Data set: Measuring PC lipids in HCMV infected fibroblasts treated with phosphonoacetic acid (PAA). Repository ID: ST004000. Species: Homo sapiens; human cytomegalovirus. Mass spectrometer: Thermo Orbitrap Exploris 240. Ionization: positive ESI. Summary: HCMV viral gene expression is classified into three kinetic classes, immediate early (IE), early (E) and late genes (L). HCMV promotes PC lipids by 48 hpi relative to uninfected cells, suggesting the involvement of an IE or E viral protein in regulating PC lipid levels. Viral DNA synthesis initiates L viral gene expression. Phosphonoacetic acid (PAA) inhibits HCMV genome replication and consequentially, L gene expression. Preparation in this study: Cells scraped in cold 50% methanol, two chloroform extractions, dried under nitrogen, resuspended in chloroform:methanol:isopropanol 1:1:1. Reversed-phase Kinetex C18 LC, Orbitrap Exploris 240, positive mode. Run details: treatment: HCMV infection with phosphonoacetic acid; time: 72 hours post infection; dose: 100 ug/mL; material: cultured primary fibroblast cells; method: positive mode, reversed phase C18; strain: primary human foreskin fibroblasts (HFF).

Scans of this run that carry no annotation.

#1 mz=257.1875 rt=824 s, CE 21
58.968: 1; 98.009: 1; 194.009: 1; 195.012: 4; 196.006: 2; 213.785: 1; 257.188: 100

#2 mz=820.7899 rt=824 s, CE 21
102.128: 35; 189.047: 38; 249.721: 38; 820.789: 100

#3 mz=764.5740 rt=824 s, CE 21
102.128: 100; 764.574: 33

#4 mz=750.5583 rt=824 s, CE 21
88.112: 100; 750.558: 53

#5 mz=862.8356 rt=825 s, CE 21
102.128: 100; 156.058: 5; 167.170: 4; 176.984: 5; 200.201: 24; 203.115: 4; 239.256: 4; 259.104: 4

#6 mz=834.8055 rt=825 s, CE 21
96.922: 18; 172.170: 74; 203.085: 100; 296.343: 19; 355.070: 67; 356.071: 21; 357.068: 39; 399.180: 24; 491.380: 18; 593.175: 22; 747.490: 44; 834.815: 32

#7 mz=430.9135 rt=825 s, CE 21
60.081: 8; 64.977: 14; 98.015: 2; 101.882: 3; 158.964: 100; 430.915: 14

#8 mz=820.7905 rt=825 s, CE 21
309.251: 99; 413.267: 100; 625.939: 86; 629.521: 81; 804.572: 79

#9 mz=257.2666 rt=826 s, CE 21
102.091: 1; 162.040: 1; 195.013: 1; 196.005: 2; 257.267: 100

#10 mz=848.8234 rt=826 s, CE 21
90.050: 87; 114.963: 89; 139.055: 97; 155.981: 93; 184.160: 88; 246.816: 96; 272.832: 92; 531.951: 100

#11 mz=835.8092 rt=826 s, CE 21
172.170: 94; 202.090: 100; 354.318: 72; 356.070: 74; 357.069: 67; 377.976: 80; 405.794: 65; 576.175: 69; 650.979: 80; 796.875: 74

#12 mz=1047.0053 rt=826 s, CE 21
148.813: 3; 218.975: 4; 310.299: 4; 332.654: 3; 656.812: 4; 851.302: 4; 1047.004: 100

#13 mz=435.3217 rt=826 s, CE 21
61.982: 20; 114.910: 18; 178.997: 19; 296.074: 17; 376.222: 19; 435.325: 100

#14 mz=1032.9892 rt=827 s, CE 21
146.169: 6; 202.090: 8; 270.339: 5; 408.395: 6; 592.968: 5; 638.376: 5; 763.466: 6; 830.588: 5; 1032.987: 100

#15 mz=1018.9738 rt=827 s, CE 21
304.310: 5; 355.749: 5; 415.329: 6; 417.012: 5; 607.572: 6; 642.519: 6; 1018.973: 100

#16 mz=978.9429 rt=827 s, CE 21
190.983: 14; 214.243: 12; 230.769: 13; 261.007: 15; 306.266: 21; 340.793: 15; 585.336: 13; 966.244: 13; 978.944: 100

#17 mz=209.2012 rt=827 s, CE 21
149.023: 4; 167.034: 1; 209.201: 100

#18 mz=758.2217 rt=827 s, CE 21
102.128: 4; 120.022: 3; 125.911: 3; 130.000: 3; 149.045: 9; 184.073: 6; 221.084: 7; 225.043: 6; 239.095: 6; 281.051: 16; 299.062: 35; 304.303: 3; 341.018: 10; 344.977: 4; 355.068: 14; 359.028: 15; 415.036: 19; 429.056: 3; 429.088: 15; 503.107: 14; 649.081: 3; 758.221: 100

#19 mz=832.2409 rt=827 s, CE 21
87.888: 5; 142.184: 5; 149.886: 5; 158.964: 7; 170.154: 7; 189.074: 5; 221.085: 12; 232.994: 5; 239.095: 7; 281.052: 9; 299.062: 15; 322.067: 6; 341.018: 7; 355.070: 53; 359.029: 9; 410.478: 5; 415.036: 11; 429.090: 6; 523.978: 5; 832.239: 100

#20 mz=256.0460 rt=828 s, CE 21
125.107: 9; 194.009: 62; 256.046: 100

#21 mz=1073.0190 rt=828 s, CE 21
123.049: 3; 128.000: 4; 129.966: 4; 164.943: 3; 203.085: 16; 372.336: 4; 586.588: 3; 675.830: 3; 722.189: 3; 786.958: 3; 1073.021: 100

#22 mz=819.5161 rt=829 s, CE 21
136.089: 38; 156.175: 100; 224.257: 44; 264.932: 44; 293.162: 42; 307.697: 44; 581.796: 57; 612.328: 48; 639.322: 47

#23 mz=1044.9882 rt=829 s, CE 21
181.165: 4; 408.010: 5; 854.218: 5; 1044.988: 100

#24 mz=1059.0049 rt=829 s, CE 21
201.238: 7; 262.157: 6; 625.003: 6; 890.931: 7; 1059.003: 100

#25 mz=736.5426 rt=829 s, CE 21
96.066: 3; 100.075: 2; 147.935: 3; 495.264: 4; 551.327: 7; 607.392: 15; 663.455: 13; 736.542: 100

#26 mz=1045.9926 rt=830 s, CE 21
175.792: 4; 210.023: 5; 472.690: 5; 568.831: 6; 884.739: 5; 1045.994: 100

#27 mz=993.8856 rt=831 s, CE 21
130.158: 1; 159.030: 1; 432.296: 1; 599.499: 1; 641.737: 1; 689.644: 1; 697.109: 1; 709.604: 1; 711.625: 2; 715.662: 1; 737.642: 2; 993.881: 100

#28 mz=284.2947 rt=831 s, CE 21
284.056: 1; 284.295: 100

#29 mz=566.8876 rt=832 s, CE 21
67.062: 30; 158.964: 85; 282.280: 38; 283.282: 100; 300.308: 84; 310.310: 46; 311.314: 86; 327.338: 66; 328.341: 87; 335.252: 36; 404.943: 34; 430.916: 43

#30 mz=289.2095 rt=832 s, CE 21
65.886: 15; 82.930: 15; 82.989: 14; 88.112: 100; 208.038: 15; 209.016: 16

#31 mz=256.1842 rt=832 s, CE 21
88.076: 1; 125.108: 1; 194.009: 5; 256.184: 100

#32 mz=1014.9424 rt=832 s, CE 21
109.101: 2; 121.101: 3; 123.117: 2; 135.117: 2; 265.253: 4; 339.288: 2; 377.379: 3; 575.504: 4; 577.519: 2; 603.475: 2; 603.535: 44; 604.533: 2; 605.551: 2; 631.565: 4; 687.627: 6; 713.643: 2; 715.660: 76; 716.663: 7; 741.674: 2; 743.690: 6; 997.916: 2; 1014.942: 100

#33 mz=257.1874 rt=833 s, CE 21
52.936: 1; 70.991: 1; 108.076: 1; 195.013: 3; 196.005: 2; 208.189: 1; 257.187: 100

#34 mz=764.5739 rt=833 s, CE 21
102.128: 100; 764.574: 36

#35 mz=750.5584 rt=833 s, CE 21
88.112: 100; 750.559: 58

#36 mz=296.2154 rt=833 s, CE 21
125.107: 21; 207.186: 42; 296.215: 100

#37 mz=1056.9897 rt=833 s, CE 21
387.660: 3; 415.059: 4; 858.644: 3; 1048.317: 4; 1056.989: 100

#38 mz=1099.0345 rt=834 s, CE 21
157.038: 5; 799.539: 4; 917.496: 5; 1030.851: 5; 1094.680: 5; 1099.035: 100

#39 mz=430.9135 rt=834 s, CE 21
60.081: 9; 64.977: 15; 98.984: 7; 158.964: 100; 163.190: 3; 226.146: 3; 311.293: 4; 361.026: 3; 368.933: 4; 430.915: 20

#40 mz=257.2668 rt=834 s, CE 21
195.013: 2; 196.005: 2; 257.267: 100

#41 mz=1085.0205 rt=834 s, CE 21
167.014: 9; 272.805: 10; 275.170: 11; 367.123: 10; 1085.016: 100

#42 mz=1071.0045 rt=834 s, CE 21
122.843: 7; 295.010: 9; 481.290: 8; 495.324: 8; 798.076: 7; 934.413: 8; 1071.005: 100

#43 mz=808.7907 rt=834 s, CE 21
127.168: 81; 144.113: 90; 169.791: 85; 228.967: 97; 361.349: 100

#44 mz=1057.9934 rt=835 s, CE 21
125.151: 5; 153.096: 5; 189.094: 5; 245.802: 5; 1057.993: 100

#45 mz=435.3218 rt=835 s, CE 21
53.824: 26; 54.935: 26; 63.310: 24; 71.246: 25; 72.573: 29; 85.599: 30; 93.431: 28; 94.183: 31; 97.413: 26; 259.751: 26; 343.535: 34; 435.325: 100

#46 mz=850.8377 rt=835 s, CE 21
102.128: 100; 143.848: 31; 170.154: 56; 188.165: 59; 209.154: 30; 280.110: 34; 577.515: 39

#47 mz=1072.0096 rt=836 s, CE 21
226.085: 11; 232.078: 12; 387.066: 12; 1072.011: 100

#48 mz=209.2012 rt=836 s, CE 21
149.023: 5; 209.201: 100

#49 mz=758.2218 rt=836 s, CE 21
79.933: 2; 149.045: 7; 184.073: 6; 221.084: 5; 225.043: 4; 239.096: 6; 281.051: 15; 295.104: 3; 299.062: 24; 305.006: 2; 308.821: 2; 310.230: 3; 341.018: 8; 344.975: 2; 355.070: 12; 359.028: 12; 415.036: 12; 429.090: 10; 503.107: 9; 610.577: 2; 758.221: 100

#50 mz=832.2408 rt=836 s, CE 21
149.045: 10; 158.964: 7; 221.084: 18; 239.095: 9; 281.052: 11; 285.009: 9; 299.062: 23; 355.070: 77; 359.028: 17; 415.037: 12; 429.091: 10; 832.239: 100

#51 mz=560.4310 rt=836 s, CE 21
73.955: 50; 158.964: 80; 170.154: 100; 233.956: 40; 353.078: 46; 359.406: 41

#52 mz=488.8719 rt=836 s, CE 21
80.948: 56; 91.120: 20; 140.055: 18; 157.948: 19; 158.965: 27; 163.097: 19; 181.197: 19; 182.087: 21; 203.085: 91; 352.897: 24; 377.186: 100; 428.768: 19; 433.251: 50; 465.294: 19

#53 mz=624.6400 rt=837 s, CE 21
88.112: 100; 89.115: 21; 158.964: 19; 174.887: 14; 463.750: 15; 513.257: 35; 569.317: 20; 613.576: 14

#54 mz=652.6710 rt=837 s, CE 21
88.112: 100; 105.903: 6; 113.127: 6; 157.105: 6; 248.735: 5; 366.213: 6; 537.588: 6; 620.169: 5; 652.671: 36

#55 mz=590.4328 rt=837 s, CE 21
93.126: 13; 102.128: 100; 157.821: 17; 286.343: 15; 369.043: 16; 444.337: 14; 459.864: 14; 590.430: 32

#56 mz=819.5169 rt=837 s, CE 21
92.883: 84; 97.052: 100; 102.118: 87; 224.909: 79; 474.666: 88

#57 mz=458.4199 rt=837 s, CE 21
59.908: 85; 60.088: 87; 60.090: 74; 182.968: 100; 209.907: 83; 238.986: 71

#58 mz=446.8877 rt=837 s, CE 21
83.062: 36; 149.024: 100; 174.938: 96; 340.030: 39

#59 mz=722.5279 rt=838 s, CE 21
222.764: 2; 268.121: 2; 290.198: 2; 391.138: 2; 430.670: 2; 495.265: 8; 551.328: 19; 607.391: 29; 663.453: 34; 722.527: 100

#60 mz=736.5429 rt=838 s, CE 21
77.917: 3; 88.073: 3; 122.884: 3; 145.172: 3; 182.159: 3; 495.265: 5; 551.328: 9; 607.389: 8; 663.451: 13; 736.543: 100
